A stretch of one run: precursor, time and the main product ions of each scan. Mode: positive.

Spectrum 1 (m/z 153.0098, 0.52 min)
| m/z | rel. int. |
|---|---|
| 97.008 | 999 |
| 101.014 | 366 |
| 123.007 | 310 |
| 141.017 | 305 |
| 78.995 | 252 |
| 109.011 | 182 |
| 140.979 | 180 |
| 118.017 | 174 |
| 104.994 | 173 |
| 108.990 | 146 |
| 110.020 | 125 |
| 122.971 | 73 |
| 132.011 | 65 |
| 142.996 | 62 |

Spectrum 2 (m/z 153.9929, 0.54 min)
| m/z | rel. int. |
|---|---|
| 78.996 | 999 |
| 97.006 | 598 |
| 141.018 | 410 |
| 140.976 | 329 |
| 125.001 | 268 |
| 134.922 | 250 |
| 120.940 | 219 |
| 122.969 | 194 |
| 141.990 | 173 |
| 102.016 | 165 |
| 108.955 | 158 |
| 111.019 | 155 |
| 118.017 | 138 |
| 90.948 | 136 |

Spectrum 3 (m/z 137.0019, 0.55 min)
| m/z | rel. int. |
|---|---|
| 95.997 | 999 |
| 95.008 | 895 |
| 86.993 | 857 |
| 104.014 | 851 |
| 77.988 | 360 |
| 86.004 | 159 |
| 107.002 | 122 |
| 116.007 | 121 |
| 76.998 | 100 |
| 109.991 | 93 |
| 97.006 | 69 |
| 99.010 | 65 |
| 96.020 | 60 |
| 124.986 | 56 |

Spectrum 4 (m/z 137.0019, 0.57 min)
| m/z | rel. int. |
|---|---|
| 95.009 | 999 |
| 95.998 | 704 |
| 86.993 | 421 |
| 104.015 | 418 |
| 86.003 | 321 |
| 77.986 | 201 |
| 116.005 | 73 |
| 78.989 | 55 |
| 77.959 | 42 |
| 124.983 | 40 |
| 90.875 | 34 |
| 90.950 | 31 |
| 87.997 | 30 |
| 93.074 | 30 |

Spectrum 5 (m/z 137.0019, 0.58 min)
| m/z | rel. int. |
|---|---|
| 95.010 | 999 |
| 95.998 | 766 |
| 86.992 | 518 |
| 104.014 | 451 |
| 86.002 | 225 |
| 116.006 | 181 |
| 97.002 | 172 |
| 77.987 | 118 |
| 125.011 | 102 |
| 108.012 | 67 |
| 76.997 | 43 |
| 109.993 | 40 |
| 72.938 | 38 |
| 103.993 | 38 |

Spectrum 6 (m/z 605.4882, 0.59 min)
| m/z | rel. int. |
|---|---|
| 170.958 | 999 |
| 545.489 | 896 |
| 152.948 | 643 |
| 545.990 | 271 |
| 155.935 | 202 |
| 575.491 | 175 |
| 188.967 | 148 |
| 565.966 | 128 |
| 544.495 | 114 |
| 137.924 | 83 |
| 168.960 | 83 |
| 489.479 | 75 |
| 546.492 | 67 |
| 536.494 | 65 |

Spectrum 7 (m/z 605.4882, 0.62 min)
| m/z | rel. int. |
|---|---|
| 545.490 | 999 |
| 170.958 | 969 |
| 152.947 | 659 |
| 575.492 | 251 |
| 545.992 | 232 |
| 188.967 | 187 |
| 155.934 | 167 |
| 566.496 | 155 |
| 546.491 | 124 |
| 536.487 | 114 |
| 247.932 | 99 |
| 137.925 | 82 |
| 170.924 | 73 |
| 565.965 | 69 |

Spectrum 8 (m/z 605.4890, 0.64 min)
| m/z | rel. int. |
|---|---|
| 170.958 | 999 |
| 545.488 | 784 |
| 152.947 | 421 |
| 188.970 | 185 |
| 247.934 | 131 |
| 155.932 | 117 |
| 575.494 | 117 |
| 545.991 | 99 |
| 137.924 | 96 |
| 546.493 | 93 |
| 173.947 | 86 |
| 544.494 | 73 |
| 565.959 | 63 |
| 576.495 | 59 |

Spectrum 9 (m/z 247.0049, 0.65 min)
| m/z | rel. int. |
|---|---|
| 159.007 | 999 |
| 186.928 | 570 |
| 187.002 | 491 |
| 143.011 | 356 |
| 125.000 | 290 |
| 168.917 | 280 |
| 168.991 | 280 |
| 171.905 | 269 |
| 143.983 | 244 |
| 189.914 | 152 |
| 140.998 | 136 |
| 153.894 | 130 |
| 90.900 | 111 |
| 108.914 | 91 |

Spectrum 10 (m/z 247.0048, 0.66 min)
| m/z | rel. int. |
|---|---|
| 159.007 | 999 |
| 187.002 | 545 |
| 143.012 | 458 |
| 171.905 | 292 |
| 143.984 | 288 |
| 153.894 | 258 |
| 186.928 | 232 |
| 168.990 | 217 |
| 140.997 | 191 |
| 90.904 | 191 |
| 125.002 | 158 |
| 109.979 | 142 |
| 108.912 | 74 |
| 99.001 | 71 |

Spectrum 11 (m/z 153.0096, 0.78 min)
| m/z | rel. int. |
|---|---|
| 97.008 | 999 |
| 78.996 | 862 |
| 140.979 | 640 |
| 104.996 | 347 |
| 118.019 | 216 |
| 101.014 | 196 |
| 90.980 | 183 |
| 110.020 | 169 |
| 90.948 | 168 |
| 141.989 | 161 |
| 123.006 | 155 |
| 141.016 | 151 |
| 142.992 | 133 |
| 106.975 | 132 |

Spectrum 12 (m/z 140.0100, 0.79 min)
| m/z | rel. int. |
|---|---|
| 97.008 | 999 |
| 99.002 | 773 |
| 124.965 | 468 |
| 78.993 | 247 |
| 80.994 | 181 |
| 118.994 | 172 |
| 88.991 | 147 |
| 110.007 | 143 |
| 109.015 | 138 |
| 122.968 | 137 |
| 120.992 | 136 |
| 116.981 | 125 |
| 127.955 | 99 |
| 106.991 | 87 |

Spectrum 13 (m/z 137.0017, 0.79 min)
| m/z | rel. int. |
|---|---|
| 95.008 | 999 |
| 86.992 | 893 |
| 104.015 | 637 |
| 95.997 | 402 |
| 77.986 | 316 |
| 86.002 | 305 |
| 116.005 | 220 |
| 97.004 | 115 |
| 76.998 | 102 |
| 118.000 | 91 |
| 88.992 | 87 |
| 87.997 | 78 |
| 107.006 | 74 |
| 90.003 | 72 |

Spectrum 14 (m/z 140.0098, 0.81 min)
| m/z | rel. int. |
|---|---|
| 97.006 | 999 |
| 99.003 | 666 |
| 78.997 | 429 |
| 94.979 | 198 |
| 123.974 | 186 |
| 101.993 | 168 |
| 125.973 | 165 |
| 124.964 | 163 |
| 106.010 | 144 |
| 106.980 | 130 |
| 80.991 | 124 |
| 107.962 | 123 |
| 88.990 | 98 |
| 100.027 | 90 |

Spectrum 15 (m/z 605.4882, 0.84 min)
| m/z | rel. int. |
|---|---|
| 170.957 | 999 |
| 545.493 | 684 |
| 152.947 | 597 |
| 155.935 | 350 |
| 545.991 | 270 |
| 188.970 | 171 |
| 247.931 | 140 |
| 546.487 | 125 |
| 575.497 | 88 |
| 575.471 | 78 |
| 565.980 | 77 |
| 566.491 | 73 |
| 544.490 | 65 |
| 173.947 | 64 |

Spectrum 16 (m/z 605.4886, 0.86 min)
| m/z | rel. int. |
|---|---|
| 170.957 | 999 |
| 545.491 | 547 |
| 152.948 | 434 |
| 545.991 | 220 |
| 575.484 | 194 |
| 155.937 | 164 |
| 188.970 | 139 |
| 137.923 | 93 |
| 546.493 | 90 |
| 565.964 | 82 |
| 536.484 | 79 |
| 250.914 | 79 |
| 527.478 | 79 |
| 321.919 | 73 |

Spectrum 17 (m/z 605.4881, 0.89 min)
| m/z | rel. int. |
|---|---|
| 170.958 | 999 |
| 545.488 | 708 |
| 152.945 | 249 |
| 188.970 | 181 |
| 575.488 | 176 |
| 155.932 | 143 |
| 545.990 | 120 |
| 536.481 | 99 |
| 173.947 | 96 |
| 546.492 | 91 |
| 172.953 | 90 |
| 247.934 | 85 |
| 153.955 | 79 |
| 175.996 | 68 |

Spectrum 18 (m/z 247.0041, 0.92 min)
| m/z | rel. int. |
|---|---|
| 159.007 | 999 |
| 187.003 | 596 |
| 171.905 | 486 |
| 186.929 | 433 |
| 143.013 | 383 |
| 143.984 | 346 |
| 168.994 | 326 |
| 168.918 | 300 |
| 153.894 | 209 |
| 189.916 | 205 |
| 90.903 | 184 |
| 140.994 | 167 |
| 125.000 | 118 |
| 125.972 | 92 |

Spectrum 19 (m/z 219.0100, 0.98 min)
| m/z | rel. int. |
|---|---|
| 159.007 | 999 |
| 143.984 | 300 |
| 140.999 | 195 |
| 125.974 | 182 |
| 97.007 | 168 |
| 143.929 | 118 |
| 122.986 | 117 |
| 134.956 | 98 |
| 200.997 | 87 |
| 152.966 | 74 |
| 80.992 | 54 |
| 99.004 | 34 |
| 171.001 | 34 |
| 134.986 | 31 |

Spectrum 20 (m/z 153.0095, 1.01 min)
| m/z | rel. int. |
|---|---|
| 97.007 | 999 |
| 140.978 | 363 |
| 118.017 | 283 |
| 109.012 | 277 |
| 110.018 | 225 |
| 78.997 | 199 |
| 141.016 | 195 |
| 139.001 | 179 |
| 123.007 | 171 |
| 90.977 | 158 |
| 88.990 | 156 |
| 101.013 | 144 |
| 132.013 | 114 |
| 122.972 | 97 |

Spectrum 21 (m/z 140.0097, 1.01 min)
| m/z | rel. int. |
|---|---|
| 97.010 | 999 |
| 99.002 | 378 |
| 119.013 | 302 |
| 135.969 | 245 |
| 86.002 | 239 |
| 89.993 | 198 |
| 80.028 | 181 |
| 78.998 | 179 |
| 115.007 | 151 |
| 88.985 | 144 |
| 88.965 | 127 |
| 127.003 | 123 |
| 117.014 | 112 |
| 125.955 | 109 |

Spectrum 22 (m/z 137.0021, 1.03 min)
| m/z | rel. int. |
|---|---|
| 95.010 | 999 |
| 86.993 | 858 |
| 95.999 | 838 |
| 104.014 | 379 |
| 86.003 | 300 |
| 125.011 | 218 |
| 77.987 | 179 |
| 97.008 | 130 |
| 116.005 | 111 |
| 107.995 | 68 |
| 90.004 | 59 |
| 102.952 | 57 |
| 88.001 | 55 |
| 94.959 | 55 |

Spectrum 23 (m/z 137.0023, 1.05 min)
| m/z | rel. int. |
|---|---|
| 95.009 | 999 |
| 95.998 | 752 |
| 104.015 | 657 |
| 86.992 | 476 |
| 77.987 | 311 |
| 86.004 | 309 |
| 105.002 | 196 |
| 71.005 | 106 |
| 107.000 | 72 |
| 76.997 | 61 |
| 108.010 | 61 |
| 116.995 | 60 |
| 125.005 | 59 |
| 70.000 | 59 |

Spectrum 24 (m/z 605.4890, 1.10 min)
| m/z | rel. int. |
|---|---|
| 170.958 | 999 |
| 545.489 | 961 |
| 152.947 | 706 |
| 575.494 | 305 |
| 155.934 | 296 |
| 188.968 | 225 |
| 545.991 | 188 |
| 545.957 | 161 |
| 565.962 | 152 |
| 171.958 | 146 |
| 168.961 | 140 |
| 546.499 | 126 |
| 321.931 | 119 |
| 566.503 | 116 |

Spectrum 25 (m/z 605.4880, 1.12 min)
| m/z | rel. int. |
|---|---|
| 170.957 | 999 |
| 545.488 | 458 |
| 152.948 | 395 |
| 155.932 | 229 |
| 545.986 | 219 |
| 171.963 | 97 |
| 188.972 | 95 |
| 168.960 | 85 |
| 247.937 | 84 |
| 173.940 | 69 |
| 137.924 | 65 |
| 565.960 | 63 |
| 545.433 | 61 |
| 153.945 | 56 |

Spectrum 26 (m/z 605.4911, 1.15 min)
| m/z | rel. int. |
|---|---|
| 170.958 | 999 |
| 545.490 | 959 |
| 152.948 | 870 |
| 155.936 | 255 |
| 536.491 | 171 |
| 188.968 | 147 |
| 150.952 | 84 |
| 566.482 | 84 |
| 576.006 | 82 |
| 250.916 | 79 |
| 137.923 | 76 |
| 247.929 | 73 |
| 321.924 | 73 |
| 171.959 | 65 |

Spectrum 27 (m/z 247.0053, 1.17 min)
| m/z | rel. int. |
|---|---|
| 159.008 | 999 |
| 187.002 | 590 |
| 171.904 | 514 |
| 186.927 | 428 |
| 143.012 | 317 |
| 143.982 | 284 |
| 168.919 | 280 |
| 153.896 | 275 |
| 140.998 | 203 |
| 168.991 | 200 |
| 125.003 | 162 |
| 97.007 | 111 |
| 90.905 | 95 |
| 173.904 | 94 |

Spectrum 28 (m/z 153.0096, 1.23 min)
| m/z | rel. int. |
|---|---|
| 97.007 | 999 |
| 78.997 | 340 |
| 118.015 | 173 |
| 79.021 | 163 |
| 140.978 | 143 |
| 123.007 | 135 |
| 141.983 | 105 |
| 101.016 | 99 |
| 92.008 | 76 |
| 150.962 | 72 |
| 110.017 | 65 |
| 119.015 | 63 |
| 93.037 | 59 |
| 137.023 | 56 |

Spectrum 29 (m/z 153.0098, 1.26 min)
| m/z | rel. int. |
|---|---|
| 97.007 | 999 |
| 78.996 | 371 |
| 109.011 | 267 |
| 108.990 | 213 |
| 140.978 | 200 |
| 139.002 | 192 |
| 141.016 | 178 |
| 123.008 | 166 |
| 110.019 | 83 |
| 79.020 | 81 |
| 106.973 | 61 |
| 132.016 | 60 |
| 104.994 | 58 |
| 100.918 | 52 |

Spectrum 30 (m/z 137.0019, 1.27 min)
| m/z | rel. int. |
|---|---|
| 95.009 | 999 |
| 86.993 | 659 |
| 95.999 | 616 |
| 86.004 | 427 |
| 104.014 | 397 |
| 116.007 | 199 |
| 125.010 | 195 |
| 76.996 | 110 |
| 90.946 | 86 |
| 97.007 | 70 |
| 116.043 | 61 |
| 105.016 | 59 |
| 122.981 | 52 |
| 99.006 | 43 |

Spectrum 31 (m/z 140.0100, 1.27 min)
| m/z | rel. int. |
|---|---|
| 99.002 | 999 |
| 97.008 | 728 |
| 80.992 | 494 |
| 125.006 | 220 |
| 79.983 | 133 |
| 91.979 | 128 |
| 131.001 | 125 |
| 108.987 | 125 |
| 106.988 | 113 |
| 119.016 | 113 |
| 107.948 | 95 |
| 134.961 | 95 |
| 78.993 | 86 |
| 124.964 | 73 |

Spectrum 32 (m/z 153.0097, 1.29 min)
| m/z | rel. int. |
|---|---|
| 123.009 | 999 |
| 97.009 | 834 |
| 78.996 | 412 |
| 104.995 | 410 |
| 110.018 | 400 |
| 104.957 | 331 |
| 101.013 | 306 |
| 140.981 | 233 |
| 122.969 | 224 |
| 132.014 | 174 |
| 79.017 | 170 |
| 88.994 | 155 |
| 141.017 | 139 |
| 138.999 | 138 |

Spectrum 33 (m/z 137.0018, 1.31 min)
| m/z | rel. int. |
|---|---|
| 95.010 | 999 |
| 86.993 | 792 |
| 95.999 | 742 |
| 104.012 | 630 |
| 77.987 | 289 |
| 86.006 | 158 |
| 116.004 | 144 |
| 105.004 | 115 |
| 97.000 | 104 |
| 87.991 | 68 |
| 91.002 | 68 |
| 80.013 | 67 |
| 76.997 | 56 |
| 87.922 | 42 |

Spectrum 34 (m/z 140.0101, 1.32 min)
| m/z | rel. int. |
|---|---|
| 97.007 | 999 |
| 99.002 | 458 |
| 78.995 | 388 |
| 131.996 | 211 |
| 119.013 | 110 |
| 115.024 | 95 |
| 125.023 | 84 |
| 126.959 | 82 |
| 125.002 | 82 |
| 123.996 | 73 |
| 125.919 | 71 |
| 108.995 | 57 |
| 79.020 | 55 |
| 106.953 | 51 |

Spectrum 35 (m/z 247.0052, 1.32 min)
| m/z | rel. int. |
|---|---|
| 187.003 | 999 |
| 159.007 | 831 |
| 186.927 | 739 |
| 143.012 | 479 |
| 171.905 | 421 |
| 153.894 | 383 |
| 168.992 | 368 |
| 168.918 | 358 |
| 125.003 | 307 |
| 143.985 | 170 |
| 140.997 | 161 |
| 157.015 | 105 |
| 90.903 | 89 |
| 109.979 | 79 |

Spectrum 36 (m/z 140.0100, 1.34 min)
| m/z | rel. int. |
|---|---|
| 97.008 | 999 |
| 78.996 | 750 |
| 99.003 | 243 |
| 126.998 | 201 |
| 125.003 | 180 |
| 131.972 | 145 |
| 101.986 | 142 |
| 123.982 | 133 |
| 119.014 | 112 |
| 87.988 | 111 |
| 125.973 | 109 |
| 97.970 | 105 |
| 117.015 | 104 |
| 77.962 | 103 |

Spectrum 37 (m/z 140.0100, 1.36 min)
| m/z | rel. int. |
|---|---|
| 97.006 | 999 |
| 99.003 | 737 |
| 117.010 | 367 |
| 97.992 | 228 |
| 104.975 | 197 |
| 124.965 | 195 |
| 78.995 | 192 |
| 110.010 | 172 |
| 124.982 | 161 |
| 108.989 | 142 |
| 131.995 | 131 |
| 96.989 | 128 |
| 125.001 | 122 |
| 78.040 | 121 |

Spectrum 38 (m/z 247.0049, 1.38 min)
| m/z | rel. int. |
|---|---|
| 159.006 | 999 |
| 187.002 | 961 |
| 186.928 | 731 |
| 143.985 | 720 |
| 143.012 | 628 |
| 153.894 | 487 |
| 168.993 | 449 |
| 140.996 | 434 |
| 171.903 | 392 |
| 125.003 | 307 |
| 168.918 | 277 |
| 90.903 | 249 |
| 108.915 | 206 |
| 126.925 | 183 |

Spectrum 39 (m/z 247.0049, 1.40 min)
| m/z | rel. int. |
|---|---|
| 159.007 | 999 |
| 186.929 | 652 |
| 187.001 | 466 |
| 153.896 | 401 |
| 171.905 | 358 |
| 125.000 | 319 |
| 90.903 | 302 |
| 143.013 | 281 |
| 140.997 | 229 |
| 168.989 | 216 |
| 143.984 | 163 |
| 168.917 | 156 |
| 157.013 | 147 |
| 177.016 | 79 |

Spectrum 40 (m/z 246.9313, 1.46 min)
| m/z | rel. int. |
|---|---|
| 159.006 | 999 |
| 186.927 | 435 |
| 171.904 | 422 |
| 187.003 | 376 |
| 143.985 | 359 |
| 143.011 | 320 |
| 153.894 | 286 |
| 168.920 | 240 |
| 125.003 | 189 |
| 168.993 | 163 |
| 140.995 | 123 |
| 189.915 | 106 |
| 99.005 | 89 |
| 90.904 | 75 |

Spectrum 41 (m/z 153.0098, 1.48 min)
| m/z | rel. int. |
|---|---|
| 97.007 | 999 |
| 140.980 | 311 |
| 78.996 | 240 |
| 104.994 | 240 |
| 90.978 | 205 |
| 110.021 | 195 |
| 139.001 | 171 |
| 122.971 | 151 |
| 123.011 | 148 |
| 123.982 | 144 |
| 125.002 | 132 |
| 141.990 | 125 |
| 104.959 | 114 |
| 108.987 | 102 |

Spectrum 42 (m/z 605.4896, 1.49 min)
| m/z | rel. int. |
|---|---|
| 545.492 | 999 |
| 170.958 | 942 |
| 152.947 | 504 |
| 545.990 | 302 |
| 155.933 | 283 |
| 247.934 | 215 |
| 566.488 | 157 |
| 173.945 | 143 |
| 544.999 | 138 |
| 172.956 | 136 |
| 536.486 | 132 |
| 575.496 | 132 |
| 175.991 | 118 |
| 168.962 | 112 |

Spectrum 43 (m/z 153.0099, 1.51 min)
| m/z | rel. int. |
|---|---|
| 97.007 | 999 |
| 109.010 | 305 |
| 141.019 | 249 |
| 123.006 | 235 |
| 140.982 | 214 |
| 101.013 | 211 |
| 104.992 | 191 |
| 110.020 | 185 |
| 78.996 | 171 |
| 90.946 | 167 |
| 88.963 | 129 |
| 141.987 | 127 |
| 106.974 | 77 |
| 91.002 | 73 |

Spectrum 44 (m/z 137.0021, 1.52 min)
| m/z | rel. int. |
|---|---|
| 95.009 | 999 |
| 95.999 | 930 |
| 86.993 | 835 |
| 86.003 | 364 |
| 104.013 | 306 |
| 116.003 | 181 |
| 77.986 | 143 |
| 90.004 | 110 |
| 97.008 | 91 |
| 90.948 | 91 |
| 108.017 | 89 |
| 100.003 | 82 |
| 87.989 | 76 |
| 103.992 | 73 |

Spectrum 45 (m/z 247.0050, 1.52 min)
| m/z | rel. int. |
|---|---|
| 159.007 | 999 |
| 186.929 | 596 |
| 187.002 | 565 |
| 143.011 | 527 |
| 168.990 | 474 |
| 171.906 | 364 |
| 143.984 | 325 |
| 125.001 | 289 |
| 168.918 | 232 |
| 153.894 | 208 |
| 140.995 | 142 |
| 90.904 | 134 |
| 189.916 | 127 |
| 108.912 | 89 |

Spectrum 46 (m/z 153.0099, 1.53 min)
| m/z | rel. int. |
|---|---|
| 101.014 | 999 |
| 97.006 | 819 |
| 140.982 | 684 |
| 109.013 | 579 |
| 110.020 | 464 |
| 141.012 | 454 |
| 104.995 | 438 |
| 123.006 | 340 |
| 88.993 | 261 |
| 141.985 | 248 |
| 78.998 | 244 |
| 100.937 | 240 |
| 142.994 | 224 |
| 118.015 | 210 |

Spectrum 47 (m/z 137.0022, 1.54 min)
| m/z | rel. int. |
|---|---|
| 86.992 | 999 |
| 95.009 | 999 |
| 95.999 | 725 |
| 104.013 | 687 |
| 86.003 | 596 |
| 108.012 | 255 |
| 97.002 | 145 |
| 126.010 | 107 |
| 116.993 | 96 |
| 118.001 | 88 |
| 108.132 | 81 |
| 106.999 | 78 |
| 114.973 | 71 |
| 76.998 | 67 |

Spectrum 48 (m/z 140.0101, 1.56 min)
| m/z | rel. int. |
|---|---|
| 97.007 | 999 |
| 78.996 | 749 |
| 124.963 | 395 |
| 131.993 | 207 |
| 80.992 | 206 |
| 88.994 | 200 |
| 119.016 | 185 |
| 99.005 | 170 |
| 122.967 | 161 |
| 79.022 | 157 |
| 110.008 | 156 |
| 120.960 | 154 |
| 123.976 | 106 |
| 118.983 | 98 |

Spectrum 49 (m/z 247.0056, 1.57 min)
| m/z | rel. int. |
|---|---|
| 159.008 | 999 |
| 187.000 | 773 |
| 186.928 | 773 |
| 143.013 | 705 |
| 168.992 | 401 |
| 171.904 | 289 |
| 168.918 | 258 |
| 140.998 | 239 |
| 143.987 | 212 |
| 189.917 | 195 |
| 125.002 | 186 |
| 90.905 | 185 |
| 125.976 | 172 |
| 153.894 | 168 |

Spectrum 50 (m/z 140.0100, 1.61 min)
| m/z | rel. int. |
|---|---|
| 97.007 | 999 |
| 99.004 | 796 |
| 117.011 | 348 |
| 125.974 | 308 |
| 76.961 | 293 |
| 115.015 | 280 |
| 109.011 | 250 |
| 124.964 | 196 |
| 80.991 | 169 |
| 96.024 | 165 |
| 80.027 | 163 |
| 118.992 | 151 |
| 120.990 | 138 |

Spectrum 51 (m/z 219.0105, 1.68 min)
| m/z | rel. int. |
|---|---|
| 159.008 | 999 |
| 143.983 | 390 |
| 125.974 | 124 |
| 219.008 | 111 |
| 99.001 | 99 |
| 97.008 | 80 |
| 140.997 | 76 |
| 158.951 | 68 |
| 143.931 | 59 |
| 160.005 | 58 |
| 157.013 | 48 |
| 122.983 | 35 |
| 158.929 | 34 |
| 138.954 | 34 |

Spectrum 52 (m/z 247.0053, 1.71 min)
| m/z | rel. int. |
|---|---|
| 159.007 | 999 |
| 186.929 | 647 |
| 187.001 | 612 |
| 143.012 | 508 |
| 171.904 | 414 |
| 168.919 | 394 |
| 143.983 | 381 |
| 140.997 | 304 |
| 125.001 | 296 |
| 168.992 | 251 |
| 153.893 | 231 |
| 108.915 | 172 |
| 189.915 | 126 |
| 99.001 | 125 |

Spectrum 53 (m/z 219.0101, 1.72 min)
| m/z | rel. int. |
|---|---|
| 159.006 | 999 |
| 143.983 | 214 |
| 122.985 | 143 |
| 97.004 | 132 |
| 157.015 | 106 |
| 140.995 | 100 |
| 219.012 | 82 |
| 177.019 | 78 |
| 134.957 | 77 |
| 158.955 | 72 |
| 79.020 | 67 |
| 125.975 | 60 |
| 152.968 | 58 |
| 168.961 | 58 |

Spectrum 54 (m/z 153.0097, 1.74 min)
| m/z | rel. int. |
|---|---|
| 97.007 | 999 |
| 140.981 | 389 |
| 78.996 | 330 |
| 88.991 | 328 |
| 141.018 | 298 |
| 123.009 | 248 |
| 104.995 | 237 |
| 109.012 | 201 |
| 110.019 | 150 |
| 101.011 | 142 |
| 141.985 | 131 |
| 118.016 | 112 |
| 104.965 | 70 |
| 122.970 | 69 |

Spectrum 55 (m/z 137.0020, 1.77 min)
| m/z | rel. int. |
|---|---|
| 95.008 | 999 |
| 95.999 | 824 |
| 86.992 | 716 |
| 104.014 | 269 |
| 77.988 | 234 |
| 116.006 | 174 |
| 86.003 | 90 |
| 76.998 | 51 |
| 122.973 | 39 |
| 123.963 | 38 |
| 95.932 | 38 |
| 108.012 | 38 |
| 78.992 | 35 |
| 76.960 | 33 |

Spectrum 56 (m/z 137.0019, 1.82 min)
| m/z | rel. int. |
|---|---|
| 95.999 | 999 |
| 86.993 | 820 |
| 95.010 | 512 |
| 86.001 | 328 |
| 104.012 | 315 |
| 77.988 | 127 |
| 97.007 | 98 |
| 87.999 | 98 |
| 108.010 | 96 |
| 116.006 | 91 |
| 103.877 | 63 |
| 125.011 | 63 |
| 109.985 | 62 |
| 99.005 | 62 |

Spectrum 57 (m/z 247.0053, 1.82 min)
| m/z | rel. int. |
|---|---|
| 159.008 | 999 |
| 186.927 | 917 |
| 187.003 | 683 |
| 171.903 | 635 |
| 143.012 | 488 |
| 143.982 | 403 |
| 168.918 | 400 |
| 140.998 | 345 |
| 125.000 | 320 |
| 168.993 | 310 |
| 153.894 | 279 |
| 90.905 | 224 |
| 189.917 | 137 |
| 109.977 | 125 |

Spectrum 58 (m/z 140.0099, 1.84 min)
| m/z | rel. int. |
|---|---|
| 99.002 | 999 |
| 97.007 | 763 |
| 124.964 | 752 |
| 78.996 | 474 |
| 125.971 | 288 |
| 106.956 | 244 |
| 79.018 | 230 |
| 105.968 | 221 |
| 109.016 | 206 |
| 124.943 | 204 |
| 93.994 | 194 |
| 115.018 | 168 |
| 128.994 | 160 |
| 92.974 | 140 |

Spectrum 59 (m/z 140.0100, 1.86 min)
| m/z | rel. int. |
|---|---|
| 97.008 | 999 |
| 99.005 | 584 |
| 78.998 | 424 |
| 124.968 | 370 |
| 125.002 | 232 |
| 125.972 | 186 |
| 110.986 | 168 |
| 80.992 | 164 |
| 101.992 | 159 |
| 118.995 | 151 |
| 88.992 | 134 |
| 108.971 | 93 |
| 110.010 | 79 |
| 125.034 | 77 |

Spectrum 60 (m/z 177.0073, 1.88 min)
| m/z | rel. int. |
|---|---|
| 95.009 | 999 |
| 104.013 | 522 |
| 116.006 | 341 |
| 86.002 | 322 |
| 96.004 | 310 |
| 117.004 | 239 |
| 86.995 | 152 |
| 147.007 | 120 |
| 105.012 | 118 |
| 87.997 | 104 |
| 118.001 | 95 |
| 125.010 | 77 |
| 97.003 | 68 |
| 108.995 | 66 |

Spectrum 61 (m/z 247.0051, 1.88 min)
| m/z | rel. int. |
|---|---|
| 187.002 | 999 |
| 159.006 | 795 |
| 186.928 | 434 |
| 171.905 | 403 |
| 143.012 | 344 |
| 140.996 | 294 |
| 153.894 | 258 |
| 168.990 | 243 |
| 143.981 | 221 |
| 90.904 | 218 |
| 168.917 | 164 |
| 125.002 | 135 |
| 189.915 | 115 |
| 108.916 | 84 |

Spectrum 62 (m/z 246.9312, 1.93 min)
| m/z | rel. int. |
|---|---|
| 159.008 | 999 |
| 186.928 | 572 |
| 143.011 | 435 |
| 187.003 | 424 |
| 171.904 | 330 |
| 143.984 | 315 |
| 153.893 | 309 |
| 168.991 | 208 |
| 90.902 | 190 |
| 141.000 | 171 |
| 125.001 | 155 |
| 168.916 | 147 |
| 189.910 | 103 |
| 125.972 | 95 |

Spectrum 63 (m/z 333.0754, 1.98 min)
| m/z | rel. int. |
|---|---|
| 207.066 | 999 |
| 175.039 | 660 |
| 147.043 | 535 |
| 91.055 | 384 |
| 279.041 | 368 |
| 98.975 | 353 |
| 119.047 | 328 |
| 261.029 | 314 |
| 219.020 | 263 |
| 189.007 | 251 |
| 128.987 | 230 |
| 237.020 | 199 |
| 243.017 | 174 |
| 146.998 | 169 |

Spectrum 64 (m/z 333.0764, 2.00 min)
| m/z | rel. int. |
|---|---|
| 207.064 | 999 |
| 147.043 | 636 |
| 119.050 | 634 |
| 175.040 | 619 |
| 98.975 | 451 |
| 279.044 | 425 |
| 152.967 | 423 |
| 110.975 | 383 |
| 189.008 | 357 |
| 261.032 | 325 |
| 128.985 | 239 |
| 237.028 | 220 |
| 134.998 | 207 |
| 161.015 | 174 |

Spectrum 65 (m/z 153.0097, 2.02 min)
| m/z | rel. int. |
|---|---|
| 97.007 | 999 |
| 141.017 | 323 |
| 78.996 | 304 |
| 101.014 | 261 |
| 141.989 | 250 |
| 104.995 | 225 |
| 123.012 | 211 |
| 132.014 | 195 |
| 140.979 | 182 |
| 108.990 | 174 |
| 110.017 | 170 |
| 79.020 | 162 |
| 122.969 | 149 |
| 88.990 | 108 |

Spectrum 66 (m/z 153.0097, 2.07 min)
| m/z | rel. int. |
|---|---|
| 97.007 | 999 |
| 140.978 | 317 |
| 141.016 | 283 |
| 101.014 | 227 |
| 118.018 | 196 |
| 104.994 | 188 |
| 108.991 | 148 |
| 139.000 | 141 |
| 123.009 | 136 |
| 78.997 | 129 |
| 110.018 | 112 |
| 79.021 | 105 |
| 132.015 | 96 |
| 109.009 | 95 |

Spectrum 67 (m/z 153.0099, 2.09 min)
| m/z | rel. int. |
|---|---|
| 97.008 | 999 |
| 78.996 | 302 |
| 141.017 | 192 |
| 108.988 | 192 |
| 101.015 | 171 |
| 104.995 | 162 |
| 141.987 | 157 |
| 139.001 | 145 |
| 140.980 | 139 |
| 79.022 | 123 |
| 123.008 | 113 |
| 90.949 | 81 |
| 118.015 | 79 |
| 100.995 | 77 |

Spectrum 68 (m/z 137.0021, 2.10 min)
| m/z | rel. int. |
|---|---|
| 95.010 | 999 |
| 95.998 | 832 |
| 86.993 | 741 |
| 104.015 | 426 |
| 77.990 | 171 |
| 116.006 | 105 |
| 76.995 | 87 |
| 86.006 | 85 |
| 109.015 | 48 |
| 88.000 | 48 |
| 99.007 | 40 |
| 87.923 | 38 |
| 108.013 | 35 |
| 109.986 | 32 |

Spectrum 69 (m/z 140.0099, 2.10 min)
| m/z | rel. int. |
|---|---|
| 99.003 | 999 |
| 97.007 | 429 |
| 124.963 | 429 |
| 78.992 | 251 |
| 125.001 | 226 |
| 125.972 | 220 |
| 117.017 | 158 |
| 109.969 | 145 |
| 127.952 | 142 |
| 108.996 | 128 |
| 94.991 | 123 |
| 97.996 | 119 |
| 100.009 | 119 |
| 140.012 | 111 |

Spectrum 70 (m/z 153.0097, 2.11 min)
| m/z | rel. int. |
|---|---|
| 97.009 | 999 |
| 78.996 | 447 |
| 123.007 | 280 |
| 141.017 | 239 |
| 140.979 | 150 |
| 122.970 | 147 |
| 106.978 | 137 |
| 88.988 | 119 |
| 79.019 | 114 |
| 110.018 | 98 |
| 141.986 | 86 |
| 125.955 | 75 |
| 114.993 | 74 |
| 108.989 | 71 |

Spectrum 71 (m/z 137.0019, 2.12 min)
| m/z | rel. int. |
|---|---|
| 95.010 | 999 |
| 86.992 | 880 |
| 95.999 | 599 |
| 104.015 | 290 |
| 125.011 | 167 |
| 116.006 | 156 |
| 96.999 | 118 |
| 113.020 | 73 |
| 116.997 | 69 |
| 86.006 | 65 |
| 77.963 | 63 |
| 134.031 | 53 |
| 108.982 | 53 |
| 112.014 | 51 |

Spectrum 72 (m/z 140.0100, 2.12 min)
| m/z | rel. int. |
|---|---|
| 97.008 | 999 |
| 80.991 | 413 |
| 99.004 | 397 |
| 101.991 | 216 |
| 108.971 | 136 |
| 125.972 | 113 |
| 76.963 | 109 |
| 124.964 | 107 |
| 88.992 | 95 |
| 119.015 | 83 |
| 95.010 | 70 |
| 122.963 | 69 |
| 79.021 | 66 |
| 78.996 | 58 |

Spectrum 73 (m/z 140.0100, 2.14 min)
| m/z | rel. int. |
|---|---|
| 97.008 | 999 |
| 99.002 | 711 |
| 80.991 | 269 |
| 125.973 | 222 |
| 124.966 | 184 |
| 125.004 | 167 |
| 88.994 | 147 |
| 101.997 | 138 |
| 108.980 | 110 |
| 122.080 | 100 |
| 78.995 | 97 |
| 118.996 | 97 |
| 93.969 | 93 |
| 119.012 | 86 |

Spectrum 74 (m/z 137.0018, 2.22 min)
| m/z | rel. int. |
|---|---|
| 95.009 | 999 |
| 86.993 | 911 |
| 95.998 | 679 |
| 104.014 | 556 |
| 77.988 | 230 |
| 76.997 | 119 |
| 116.008 | 117 |
| 86.003 | 99 |
| 87.995 | 66 |
| 107.001 | 63 |
| 113.016 | 61 |
| 105.001 | 55 |
| 117.987 | 48 |
| 125.011 | 45 |

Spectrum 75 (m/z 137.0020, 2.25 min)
| m/z | rel. int. |
|---|---|
| 95.009 | 999 |
| 86.993 | 619 |
| 95.998 | 512 |
| 104.014 | 478 |
| 77.988 | 256 |
| 86.002 | 165 |
| 76.998 | 123 |
| 116.006 | 100 |
| 125.009 | 56 |
| 78.990 | 53 |
| 78.013 | 49 |
| 90.014 | 43 |
| 105.940 | 41 |
| 71.008 | 36 |

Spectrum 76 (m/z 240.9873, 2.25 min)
| m/z | rel. int. |
|---|---|
| 84.959 | 999 |
| 180.983 | 306 |
| 162.974 | 281 |
| 102.970 | 178 |
| 198.998 | 163 |
| 120.979 | 113 |
| 138.990 | 61 |
| 116.004 | 50 |
| 122.060 | 43 |
| 136.976 | 41 |
| 238.088 | 40 |
| 93.074 | 38 |
| 117.022 | 38 |
| 95.048 | 37 |

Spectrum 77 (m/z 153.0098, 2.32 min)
| m/z | rel. int. |
|---|---|
| 97.008 | 999 |
| 141.017 | 343 |
| 78.996 | 229 |
| 140.974 | 205 |
| 118.017 | 186 |
| 132.013 | 168 |
| 123.012 | 164 |
| 141.991 | 164 |
| 101.013 | 155 |
| 104.995 | 153 |
| 92.992 | 121 |
| 104.960 | 119 |
| 90.981 | 111 |
| 87.906 | 103 |

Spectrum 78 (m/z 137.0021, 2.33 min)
| m/z | rel. int. |
|---|---|
| 95.999 | 999 |
| 95.009 | 941 |
| 86.993 | 606 |
| 104.014 | 477 |
| 86.003 | 292 |
| 97.002 | 177 |
| 125.013 | 161 |
| 77.989 | 91 |
| 116.006 | 86 |
| 91.056 | 46 |
| 100.983 | 41 |
| 106.922 | 40 |
| 92.058 | 39 |
| 95.051 | 38 |

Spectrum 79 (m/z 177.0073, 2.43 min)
| m/z | rel. int. |
|---|---|
| 95.009 | 999 |
| 104.014 | 370 |
| 86.001 | 200 |
| 96.004 | 195 |
| 86.997 | 183 |
| 116.006 | 165 |
| 118.000 | 160 |
| 105.014 | 150 |
| 97.005 | 135 |
| 117.004 | 104 |
| 125.013 | 101 |
| 126.010 | 66 |
| 147.006 | 65 |
| 108.994 | 50 |

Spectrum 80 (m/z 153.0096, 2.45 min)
| m/z | rel. int. |
|---|---|
| 97.007 | 999 |
| 78.997 | 281 |
| 123.006 | 247 |
| 101.015 | 224 |
| 141.013 | 202 |
| 139.002 | 157 |
| 140.980 | 126 |
| 122.969 | 105 |
| 79.018 | 97 |
| 74.931 | 89 |
| 88.993 | 80 |
| 91.001 | 72 |
| 124.982 | 66 |
| 110.019 | 62 |

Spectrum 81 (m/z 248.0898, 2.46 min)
| m/z | rel. int. |
|---|---|
| 159.008 | 999 |
| 173.902 | 853 |
| 188.923 | 801 |
| 191.914 | 606 |
| 143.010 | 556 |
| 186.927 | 519 |
| 155.891 | 455 |
| 187.930 | 362 |
| 143.982 | 307 |
| 224.058 | 278 |
| 79.022 | 277 |
| 125.006 | 218 |
| 76.976 | 211 |
| 188.006 | 207 |

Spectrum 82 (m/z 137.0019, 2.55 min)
| m/z | rel. int. |
|---|---|
| 95.009 | 999 |
| 86.993 | 754 |
| 95.998 | 736 |
| 104.013 | 586 |
| 77.987 | 290 |
| 86.002 | 263 |
| 116.005 | 120 |
| 87.929 | 115 |
| 99.007 | 78 |
| 125.013 | 72 |
| 87.998 | 62 |
| 96.999 | 58 |
| 78.015 | 51 |
| 108.993 | 34 |

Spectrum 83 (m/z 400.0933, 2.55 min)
| m/z | rel. int. |
|---|---|
| 221.081 | 999 |
| 227.022 | 463 |
| 245.038 | 402 |
| 237.026 | 299 |
| 190.063 | 295 |
| 371.072 | 272 |
| 175.037 | 234 |
| 222.083 | 228 |
| 213.015 | 224 |
| 135.044 | 221 |
| 161.063 | 213 |
| 162.066 | 190 |
| 270.047 | 187 |
| 128.983 | 183 |

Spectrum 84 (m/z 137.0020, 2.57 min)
| m/z | rel. int. |
|---|---|
| 95.009 | 999 |
| 95.999 | 562 |
| 86.993 | 467 |
| 104.014 | 284 |
| 86.004 | 266 |
| 116.005 | 220 |
| 87.999 | 101 |
| 97.001 | 70 |
| 116.995 | 60 |
| 102.953 | 60 |
| 77.989 | 59 |
| 103.995 | 58 |
| 107.000 | 40 |
| 90.000 | 39 |

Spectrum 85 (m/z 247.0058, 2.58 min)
| m/z | rel. int. |
|---|---|
| 159.008 | 999 |
| 186.928 | 835 |
| 187.002 | 527 |
| 171.905 | 511 |
| 168.918 | 446 |
| 143.985 | 290 |
| 125.000 | 271 |
| 143.011 | 268 |
| 153.894 | 252 |
| 140.995 | 184 |
| 90.902 | 168 |
| 189.914 | 159 |
| 168.991 | 142 |
| 204.938 | 91 |

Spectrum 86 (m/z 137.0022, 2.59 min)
| m/z | rel. int. |
|---|---|
| 95.010 | 999 |
| 86.992 | 682 |
| 95.999 | 663 |
| 104.014 | 402 |
| 77.987 | 245 |
| 86.003 | 229 |
| 87.994 | 145 |
| 97.005 | 88 |
| 76.997 | 60 |
| 107.002 | 60 |
| 116.009 | 50 |
| 102.952 | 40 |
| 82.051 | 39 |
| 87.036 | 33 |

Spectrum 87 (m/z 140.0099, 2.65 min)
| m/z | rel. int. |
|---|---|
| 97.007 | 999 |
| 99.006 | 469 |
| 124.965 | 411 |
| 78.998 | 303 |
| 104.957 | 271 |
| 80.989 | 152 |
| 96.990 | 144 |
| 88.986 | 140 |
| 122.968 | 134 |
| 125.976 | 127 |
| 98.024 | 104 |
| 107.008 | 90 |
| 79.019 | 87 |
| 126.983 | 75 |

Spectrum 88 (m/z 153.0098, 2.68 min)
| m/z | rel. int. |
|---|---|
| 97.008 | 999 |
| 140.983 | 319 |
| 141.017 | 313 |
| 78.996 | 287 |
| 101.015 | 146 |
| 110.021 | 144 |
| 141.987 | 138 |
| 118.016 | 128 |
| 123.009 | 127 |
| 109.009 | 126 |
| 79.022 | 121 |
| 108.988 | 113 |
| 88.992 | 98 |
| 132.015 | 92 |

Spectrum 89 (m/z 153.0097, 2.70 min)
| m/z | rel. int. |
|---|---|
| 97.007 | 999 |
| 78.996 | 452 |
| 141.017 | 439 |
| 74.931 | 427 |
| 140.981 | 330 |
| 101.013 | 227 |
| 123.008 | 188 |
| 132.015 | 186 |
| 110.017 | 161 |
| 108.992 | 140 |
| 141.990 | 101 |
| 109.011 | 93 |
| 90.949 | 77 |
| 124.004 | 76 |

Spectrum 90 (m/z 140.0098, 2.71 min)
| m/z | rel. int. |
|---|---|
| 99.003 | 999 |
| 124.963 | 995 |
| 78.997 | 801 |
| 97.008 | 682 |
| 76.963 | 416 |
| 107.963 | 279 |
| 106.957 | 260 |
| 118.976 | 242 |
| 108.972 | 209 |
| 98.012 | 186 |
| 100.996 | 164 |
| 102.968 | 153 |
| 120.964 | 144 |
| 120.013 | 141 |

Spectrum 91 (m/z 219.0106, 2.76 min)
| m/z | rel. int. |
|---|---|
| 159.008 | 999 |
| 143.984 | 383 |
| 219.012 | 168 |
| 140.994 | 135 |
| 158.955 | 121 |
| 168.966 | 78 |
| 161.003 | 58 |
| 99.001 | 57 |
| 145.980 | 49 |
| 127.973 | 47 |
| 97.009 | 41 |
| 143.021 | 40 |
| 159.954 | 36 |
| 141.951 | 35 |

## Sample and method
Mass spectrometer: Maxis II HD Bruker q-TOF
Run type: standard
Study: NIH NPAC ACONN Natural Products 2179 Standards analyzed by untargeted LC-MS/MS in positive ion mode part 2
